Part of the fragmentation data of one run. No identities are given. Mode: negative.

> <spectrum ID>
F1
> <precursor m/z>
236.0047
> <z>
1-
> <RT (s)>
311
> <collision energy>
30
mass, rel_int
61.9870, 100.0
142.9977, 10.2

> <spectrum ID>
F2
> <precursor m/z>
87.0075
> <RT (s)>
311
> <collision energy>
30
mass, rel_int
86.3636, 3.1
87.0075, 100.0

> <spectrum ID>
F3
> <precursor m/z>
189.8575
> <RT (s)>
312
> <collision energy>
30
mass, rel_int
61.9870, 15.5
143.8642, 100.0
161.8749, 46.4
189.8574, 13.1

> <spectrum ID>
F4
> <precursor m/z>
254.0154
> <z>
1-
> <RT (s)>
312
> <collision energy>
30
mass, rel_int
61.9870, 100.0

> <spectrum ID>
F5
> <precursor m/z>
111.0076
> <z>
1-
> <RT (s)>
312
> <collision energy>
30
mass, rel_int
55.0176, 23.7
83.0126, 100.0
111.0076, 18.6

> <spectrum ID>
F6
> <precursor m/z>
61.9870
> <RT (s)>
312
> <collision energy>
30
mass, rel_int
61.9870, 100.0

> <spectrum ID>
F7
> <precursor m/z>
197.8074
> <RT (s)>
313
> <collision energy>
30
mass, rel_int
160.8413, 27.1
162.8383, 73.2
197.8075, 100.0

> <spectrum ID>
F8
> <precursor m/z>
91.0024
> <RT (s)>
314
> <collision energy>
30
mass, rel_int
56.8171, 90.0
65.9475, 95.9
68.9434, 91.4
73.4172, 100.0

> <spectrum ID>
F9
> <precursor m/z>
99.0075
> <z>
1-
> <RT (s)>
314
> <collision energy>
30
mass, rel_int
53.0019, 3.5
71.0126, 100.0
99.0076, 7.9

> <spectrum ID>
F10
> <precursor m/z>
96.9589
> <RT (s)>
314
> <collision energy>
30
mass, rel_int
78.9578, 2.2
79.9562, 5.9
96.9589, 100.0

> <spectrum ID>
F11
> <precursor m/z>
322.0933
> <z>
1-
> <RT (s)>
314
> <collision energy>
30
mass, rel_int
159.0317, 88.7
160.0400, 3.0
202.0507, 4.9
322.0934, 100.0

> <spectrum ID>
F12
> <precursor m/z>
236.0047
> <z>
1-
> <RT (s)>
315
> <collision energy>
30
mass, rel_int
61.9870, 100.0
142.9976, 10.4

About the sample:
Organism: Arabidopsis thaliana
Acquired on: Thermo Q Exactive HF hybrid Orbitrap
Preparation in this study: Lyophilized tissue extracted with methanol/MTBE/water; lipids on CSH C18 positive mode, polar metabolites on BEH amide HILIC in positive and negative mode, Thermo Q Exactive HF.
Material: plant tissue
Method: HILIC amide, negative mode
Data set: Arabidopsis Nit1 knockout metabolomics
